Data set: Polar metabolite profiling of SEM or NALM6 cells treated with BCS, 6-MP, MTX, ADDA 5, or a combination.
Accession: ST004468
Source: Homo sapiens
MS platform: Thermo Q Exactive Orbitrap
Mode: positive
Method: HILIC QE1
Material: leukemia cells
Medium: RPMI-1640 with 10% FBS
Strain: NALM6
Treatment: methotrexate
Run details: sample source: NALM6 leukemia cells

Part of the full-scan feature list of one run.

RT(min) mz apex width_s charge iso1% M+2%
3.20 186.089 2.8e6 14 - - -
3.20 140.070 1.9e6 11 - - -
3.20 185.103 1.5e6 11 - - -
3.20 329.097 1.4e6 16 - - -
3.20 201.086 1.1e6 16 - - -
3.22 196.060 2.4e6 29 1 14 -
3.22 439.063 1.3e6 21 - - -
3.25 166.097 9.2e7 21 1 9 -
3.25 359.107 1.1e7 14 1 17 -
3.25 79.021 5.5e6 10 - - -
3.25 190.097 5.2e6 27 1 11 -
3.25 170.081 4.6e6 14 1 10 -
3.25 814.932 4.5e6 21 1 36 21
3.25 202.070 3.7e6 21 - - -
3.25 253.104 2.6e6 65 - - -
3.25 142.049 1.8e6 16 - - -
3.28 215.102 1.8e7 22 1 10 -
3.28 144.065 1.1e6 14 - - -
3.33 125.084 2.9e6 6 - - -
3.33 184.060 1.8e6 14 1 15 -
3.35 113.071 4.7e7 11 1 5 -
3.35 171.076 3.7e6 16 1 11 -
3.35 809.976 3.5e6 19 - - -
3.35 416.000 2.4e6 19 1 19 -
3.35 260.112 1.6e6 17 - - -
3.38 343.113 1.4e7 27 - - -
3.38 95.060 6.2e6 14 1 6 -
3.41 123.079 6.6e6 6 - - -
3.41 174.076 3.9e6 22 1 11 -
3.41 124.082 2.5e6 10 - - -
3.41 82.052 2.4e6 8 - - -
3.41 127.086 2.4e6 17 1 7 -
3.41 85.039 2.2e6 10 - - -
3.43 124.090 2.2e6 16 - - -
3.49 101.071 1.1e6 13 - - -
3.51 124.087 4.2e8 14 1 0 -
3.51 125.090 2.7e7 14 1 3 -
3.51 167.081 6.9e6 17 - - -
3.51 99.079 4.6e6 17 - - -
3.51 125.084 4.2e6 14 - - -
3.51 100.063 3.9e6 17 - - -
3.51 344.116 2.1e6 27 - - -
3.51 85.039 2.1e6 6 - - -
3.51 153.077 1.6e6 30 - - -
3.51 111.066 1.4e6 17 - - -
3.54 98.071 1.9e7 14 - - -
3.54 81.044 1.9e6 13 - - -
3.59 232.081 2.7e7 13 1 10 1
3.59 180.086 2.7e6 25 - - -
3.62 143.081 3.9e6 21 - - -
3.62 172.060 3.2e6 17 1 9 -
3.62 214.070 2.2e6 19 1 10 -
3.62 304.299 1.3e6 33 1 27 -
3.65 129.104 1.4e6 8 - - -
3.70 100.063 3.0e6 6 - - -
3.70 125.084 2.6e6 6 - - -
3.78 143.081 1.0e7 13 1 6 -
3.78 104.070 2.2e6 19 - - -
3.80 136.061 2.1e7 14 1 6 -
3.80 176.113 1.2e7 27 - - -
3.80 166.086 6.1e6 11 - - -
3.80 255.043 5.7e6 14 1 11 -
3.80 241.063 1.8e6 13 - - -
3.80 130.049 1.2e6 16 - - -
3.83 186.076 2.5e6 14 - - -
3.83 168.065 1.4e6 14 - - -
3.86 117.085 3.6e6 8 1 6 -
3.91 180.065 7.6e6 19 1 10 -
3.91 204.086 6.4e6 18 1 9 -
3.91 166.086 6.0e6 16 1 11 -
3.91 129.104 5.7e6 21 - - -
3.91 120.080 5.3e6 16 1 8 -
3.91 289.055 4.0e6 22 - - -
3.91 172.106 1.3e6 25 - - -
3.96 125.084 2.5e6 21 - - -
3.99 120.080 4.1e6 13 1 10 -
3.99 230.113 1.7e6 22 1 9 -
4.02 241.027 5.6e6 33 1 10 -
4.02 156.065 1.8e6 27 1 9 -
4.04 99.079 1.9e6 10 - - -
4.04 124.082 1.5e6 19 - - -
4.04 85.039 1.2e6 21 - - -
4.10 166.097 7.9e6 32 - - -
4.12 278.086 1.5e6 16 1 11 -
4.12 74.060 1.4e6 16 - - -
4.12 125.084 1.3e6 6 - - -
4.15 157.060 2.5e6 53 1 7 -
4.18 184.060 1.9e6 19 1 9 -
4.20 201.086 1.5e7 19 1 9 1
4.23 148.060 7.0e6 29 1 7 -
4.23 183.076 3.9e6 19 1 9 2
4.26 98.071 1.7e7 10 1 4 -
4.26 125.084 2.4e6 6 - - -
4.28 395.971 3.5e6 5 1 17 -
4.28 120.065 1.9e6 24 1 5 35
4.28 156.011 1.1e6 6 - - -
4.34 168.065 1.0e7 14 1 8 -
4.34 138.055 3.0e6 14 1 8 -
4.34 150.055 1.4e6 16 1 10 -
4.36 186.076 3.1e7 14 1 9 1
4.36 185.092 1.1e7 25 1 9 -
4.42 173.092 1.1e7 19 1 8 -
4.44 123.079 2.5e6 11 - - -
4.44 111.055 1.2e6 8 - - -
4.47 139.119 7.0e6 32 - - -
4.47 125.084 2.3e6 13 - - -
4.47 92.110 1.3e6 16 - - -
4.50 241.027 4.8e6 16 1 10 6
4.50 241.063 1.3e6 6 - - -
4.55 129.065 1.2e6 16 - - -
4.60 414.005 3.1e7 73 1 16 -
4.60 111.055 1.9e6 16 1 8 -
4.60 125.084 1.6e6 8 - - -
4.60 810.980 1.5e6 70 - - -
4.65 395.971 5.0e6 6 1 18 7
4.65 168.011 2.6e6 6 1 8 -
4.65 337.031 2.3e6 18 1 15 11
4.65 179.092 2.2e6 24 1 7 -
4.65 336.023 1.5e6 16 - - -
4.65 365.997 1.3e6 6 - - -
4.65 156.011 1.3e6 6 - - -
4.68 125.090 1.4e7 14 - - -
4.68 123.079 5.0e6 6 - - -
4.68 81.045 3.6e6 6 - - -
4.68 118.086 2.8e6 10 - - -
4.68 82.052 1.6e6 6 - - -
4.73 438.059 2.9e7 6 1 19 3
4.73 132.102 1.4e7 35 - - -
4.73 415.097 1.4e7 10 1 17 4
4.73 287.087 5.0e6 8 1 11 -
4.73 86.096 4.5e6 33 - - -
4.73 431.092 2.6e6 8 1 17 -
4.73 285.071 2.1e6 6 1 9 -
4.73 246.060 1.6e6 6 - - -
4.73 245.076 1.5e6 11 1 12 -
4.81 92.110 2.4e6 18 - - -
4.84 118.086 7.7e6 14 1 5 -
4.84 100.063 6.3e6 6 - - -
4.84 231.097 4.5e6 24 1 10 -
4.84 395.971 3.6e6 8 1 15 -
4.84 99.079 3.6e6 6 - - -
4.84 85.039 3.2e6 6 - - -
4.84 125.084 2.2e6 10 - - -
4.84 104.070 2.2e6 16 1 4 -
4.84 88.075 1.7e6 14 - - -
4.84 112.050 1.5e6 21 - - -
4.84 72.068 1.5e6 6 - - -
4.84 192.086 1.3e6 22 1 10 6
4.87 158.044 1.6e6 18 - - -
4.89 127.061 4.6e6 18 1 4 -
4.89 213.086 1.1e6 30 - - -
4.95 125.084 1.5e6 6 - - -
5.03 203.102 1.3e7 42 1 9 7
5.03 196.060 8.3e6 22 1 9 -
5.03 156.072 8.1e6 18 - - -
5.03 150.058 4.0e6 16 1 5 4
5.03 250.091 3.4e6 61 1 11 2
5.03 214.071 2.8e6 30 1 11 -
5.03 138.048 2.6e6 13 - - -
5.03 188.070 1.6e6 19 1 12 -
5.08 125.084 2.4e6 30 - - -
5.16 216.086 2.3e7 24 1 10 1
5.16 138.055 1.6e6 22 - - -
5.19 198.076 1.8e6 22 1 14 -
5.32 90.055 1.2e6 13 - - -
5.43 102.055 8.7e6 30 - - -
5.43 120.065 6.4e6 34 - - -
5.43 159.076 2.5e6 19 1 6 -
5.43 124.082 1.4e6 35 - - -
5.45 141.065 3.6e6 18 1 8 -
5.45 123.079 1.6e6 6 - - -
5.56 125.084 2.3e6 6 - - -
5.59 124.087 2.4e8 47 - - -
5.64 152.056 1.2e6 14 - - -
5.67 233.076 1.2e6 14 - - -
5.80 125.090 1.5e7 16 - - -
5.80 125.084 2.4e6 14 - - -
5.83 124.099 1.2e6 13 - - -
5.88 178.122 1.5e6 35 1 12 -
5.91 122.084 3.6e6 8 - - -
5.91 124.099 1.1e6 10 - - -
5.99 158.154 2.8e6 101 1 12 -
6.04 245.076 1.1e6 14 - - -
6.07 257.076 8.4e6 13 1 10 -
6.07 275.087 5.0e6 16 1 11 -
6.07 276.071 4.9e6 14 1 12 6
6.07 157.060 4.1e6 16 1 7 -
6.07 229.081 4.0e6 26 1 7 -
6.07 303.082 2.8e6 14 - - -
6.07 139.050 2.1e6 14 1 7 -
6.07 124.082 1.7e6 48 - - -
6.07 282.083 1.7e6 11 - - -
6.07 273.071 1.3e6 13 - - -
6.07 454.054 1.1e6 13 - - -
6.10 125.084 2.6e6 19 - - -
6.10 124.090 1.5e6 18 - - -
6.12 120.065 5.6e7 29 1 4 1
6.12 122.084 5.4e6 24 - - -
6.12 102.055 5.4e6 34 - - -
6.12 84.044 1.5e6 30 - - -
6.15 116.070 3.9e7 30 1 6 -
6.15 217.081 1.7e6 19 1 10 -
6.15 304.066 1.5e6 32 1 15 -
6.15 377.118 1.4e6 19 1 14 -
6.18 430.091 2.7e6 16 1 26 -
6.23 212.102 3.8e6 24 1 11 -
6.23 156.029 1.7e6 22 1 7 -
6.23 136.075 1.3e6 19 - - -
6.23 165.054 1.2e6 18 1 9 -
6.28 124.087 3.2e8 98 1 7 -
6.28 192.108 7.2e6 18 - - -
6.28 182.081 4.2e6 18 1 10 -
6.28 125.084 2.7e6 16 - - -
6.28 245.065 2.6e6 22 1 11 -
6.28 145.099 1.8e6 11 - - -
6.31 256.092 3.1e7 24 1 11 -
6.31 263.075 6.8e6 19 1 11 2
6.31 274.103 5.3e6 21 1 10 3
6.31 247.092 5.1e6 16 1 9 -
6.31 250.091 3.7e6 59 - - -
6.31 191.102 2.6e6 26 - - -
6.31 192.086 2.2e6 29 - - -
6.31 201.087 2.1e6 14 - - -
6.31 184.108 2.1e6 30 1 11 -
6.31 293.097 1.8e6 14 - - -
6.31 83.060 1.8e6 201 1 6 -
6.31 174.084 1.6e6 19 - - -
6.31 395.129 1.5e6 6 - - -
6.31 222.097 1.2e6 58 - - -
6.42 232.081 6.5e6 18 1 11 -
6.42 189.086 4.5e6 18 - - -
6.42 415.080 3.7e6 38 1 17 3
6.42 433.090 3.5e6 34 1 17 4
6.42 214.070 1.1e6 56 1 11 -
6.44 162.112 3.8e6 19 1 8 -
6.44 171.076 1.7e6 19 1 7 -
6.44 261.107 1.5e6 16 1 11 -
6.47 249.107 3.8e6 16 1 10 -
6.50 123.079 1.3e6 27 - - -
6.50 322.076 1.2e6 64 1 13 -
6.52 102.055 2.7e6 42 - - -
6.52 329.061 2.5e6 16 1 13 -
6.52 125.084 2.5e6 10 - - -
6.52 124.082 2.1e6 51 - - -
6.58 166.053 2.9e6 19 - - -
6.63 124.091 2.0e6 63 - - -
6.63 172.067 1.3e6 18 - - -
6.66 278.086 1.7e6 26 1 12 -
6.66 141.065 1.1e6 38 1 9 -
6.68 166.097 4.3e6 42 1 9 -
6.71 167.045 5.5e6 21 1 9 -
6.71 137.034 3.8e6 21 1 7 -
6.74 185.055 1.1e7 21 1 9 1
6.76 203.066 2.6e7 21 1 7 1
6.76 192.050 7.6e6 26 - - -
6.76 116.070 4.0e6 18 - - -
6.79 122.081 2.1e6 14 - - -
6.84 125.084 2.9e6 37 - - -
6.84 124.082 2.2e6 24 - - -
6.84 247.057 1.4e6 16 - - -
6.84 248.076 1.4e6 45 1 10 -
6.84 162.076 1.2e6 43 - - -
6.84 173.055 1.1e6 64 - - -
6.87 98.071 1.4e7 14 1 5 -
6.87 99.079 3.5e6 45 - - -
6.87 155.045 3.4e6 22 1 7 -
6.87 100.063 2.8e6 45 - - -
6.87 216.086 1.8e6 61 1 12 6
6.87 85.039 1.6e6 45 - - -
6.87 323.012 1.3e6 18 1 11 12
6.92 217.081 1.4e6 34 1 8 -
6.98 296.131 1.2e6 133 - - -
7.35 165.087 8.5e6 27 1 5 -
7.35 219.097 5.1e6 18 1 8 -
7.35 231.097 1.6e6 29 1 12 -
7.35 201.086 1.3e6 19 1 10 -
7.52 120.065 7.1e6 10 - - -
7.52 441.162 6.1e6 15 1 22 3
7.52 102.055 2.5e6 27 - - -
7.52 133.068 2.0e6 15 1 11 -
7.54 233.076 7.7e6 11 1 9 -
7.54 215.066 2.3e6 11 1 6 -
7.54 212.095 2.0e6 222 - - -
7.57 713.065 2.9e6 10 1 6 75
7.57 711.068 2.4e6 11 - - -
7.57 104.107 1.5e6 16 - - -
7.57 717.059 1.3e6 11 - - -
7.57 709.071 1.3e6 10 - - -
7.60 258.109 1.8e8 18 1 9 1
7.60 132.076 8.9e7 14 1 0 -
7.60 132.065 3.8e7 15 - - -
7.60 203.066 2.1e7 18 1 7 1
7.60 120.065 7.0e6 6 1 5 -
7.60 185.055 4.8e6 19 1 8 -
7.60 133.080 3.9e6 14 1 10 -
7.60 125.076 2.4e6 16 - - -
7.60 167.045 1.6e6 19 1 7 -
7.60 184.073 1.6e6 18 - - -
7.60 86.060 1.6e6 15 - - -
7.60 114.066 1.1e6 13 - - -
7.62 125.084 2.3e6 14 - - -
7.62 100.063 2.3e6 13 - - -
7.73 90.055 3.5e6 23 1 4 -
7.81 278.086 1.7e6 23 1 12 -
7.81 367.038 1.2e6 13 1 17 -
7.84 345.056 4.8e6 14 1 13 3
7.84 118.086 3.9e6 114 1 7 -
7.84 170.057 3.0e6 16 1 5 -
7.84 275.087 2.7e6 19 1 12 -
7.84 348.070 1.8e6 16 1 11 -
7.86 126.021 2.4e6 5 - - -
7.94 664.115 1.0e7 10 1 25 6
7.94 146.092 1.6e6 16 - - -
7.97 169.058 1.1e6 11 - - -
8.00 147.076 1.3e8 10 1 8 -
8.00 126.022 1.8e7 8 - - -
8.00 123.055 3.5e6 18 1 6 -
8.05 98.071 5.1e6 8 - - -
8.05 102.055 2.7e6 13 - - -
8.08 126.022 2.2e7 8 1 2 4
8.08 147.071 1.8e6 14 - - -
8.10 147.076 1.9e8 13 1 6 1
8.10 130.050 9.9e7 22 1 5 1
8.10 249.107 9.7e6 22 1 10 1
8.10 171.076 4.5e6 22 1 10 -
8.10 101.071 3.0e6 22 1 5 -
8.10 148.073 1.5e6 19 - - -
8.10 231.097 1.4e6 19 1 11 -
8.13 247.092 2.3e6 16 1 11 -
8.16 268.102 5.9e6 14 1 8 -
8.16 102.055 2.4e6 10 - - -
8.18 209.076 1.2e6 18 - - -
8.24 148.060 5.3e6 14 - - -
8.24 361.056 2.3e6 18 1 14 -
8.26 218.065 5.4e6 19 1 11 -
8.26 233.076 5.0e6 18 1 10 -
8.26 333.085 3.7e6 21 1 12 -
8.26 177.039 3.4e6 24 1 8 9
8.26 368.082 2.7e6 19 1 12 -
8.26 202.071 1.7e6 19 1 14 -
8.26 383.038 1.7e6 13 1 13 -
8.26 322.076 1.1e6 26 1 13 -
8.29 263.087 2.7e7 10 1 9 2
8.29 133.060 2.1e7 11 1 5 1
8.29 245.076 3.0e6 11 1 11 -
8.29 191.066 1.7e6 29 - - -
8.29 125.084 1.6e6 29 - - -
8.29 329.061 1.5e6 13 1 13 -
8.32 87.055 1.9e6 11 - - -
8.32 116.034 1.4e6 10 - - -
8.34 98.071 5.2e6 11 - - -
8.45 84.044 1.1e7 8 1 4 -
8.45 98.071 6.5e6 22 - - -
8.45 148.054 2.1e6 10 - - -
8.48 148.066 1.3e6 18 - - -
8.48 148.065 1.1e6 13 - - -
8.50 148.060 2.6e8 14 1 6 1
8.50 125.090 1.3e7 51 - - -
8.50 102.055 1.2e7 16 1 3 -
8.50 154.074 2.4e6 13 - - -
8.50 124.082 1.6e6 21 - - -
8.50 184.080 1.3e6 22 - - -
8.50 241.081 1.1e6 11 1 11 -
8.53 184.073 2.9e8 21 1 5 1
8.53 206.055 4.6e6 18 1 5 -
8.53 125.084 2.0e6 37 - - -
8.53 148.054 1.7e6 13 - - -
8.56 367.139 1.4e7 14 1 11 3
8.56 106.050 2.0e6 14 - - -
8.56 124.999 1.1e6 22 - - -
8.59 84.044 8.2e6 8 - - -
8.59 216.063 2.4e6 13 1 6 -
8.59 184.065 2.2e6 19 - - -
8.61 104.107 5.6e6 27 1 5 -
8.61 76.039 1.7e6 18 - - -
8.61 144.065 1.6e6 11 - - -
8.64 262.050 3.2e6 27 - - -
8.64 180.086 3.2e6 29 - - -
8.64 124.082 1.4e6 21 - - -
8.72 102.055 3.4e6 22 - - -
8.72 118.086 3.1e6 21 - - -
8.72 144.065 1.7e6 18 1 8 -
8.75 162.076 9.2e6 18 1 7 -
8.75 399.144 2.8e6 26 1 19 -
8.75 124.082 1.4e6 27 - - -
8.77 134.044 6.5e6 8 - - -
8.80 98.071 5.1e6 18 - - -
8.83 162.076 8.0e6 13 1 8 -
8.85 505.068 5.6e7 14 1 19 8
8.85 477.080 3.2e7 19 1 19 3
8.85 508.072 8.7e6 14 1 18 9
8.85 134.044 7.1e6 6 1 5 -
8.85 459.070 6.3e6 21 1 17 -
8.85 216.086 3.4e6 21 1 10 -
8.85 415.080 2.2e6 21 1 19 -
8.85 527.051 2.1e6 19 1 20 8
8.85 306.075 1.6e6 16 1 13 -
8.85 419.081 1.6e6 16 1 16 -
8.85 433.090 1.5e6 21 1 22 -
8.85 234.097 1.4e6 19 1 14 -
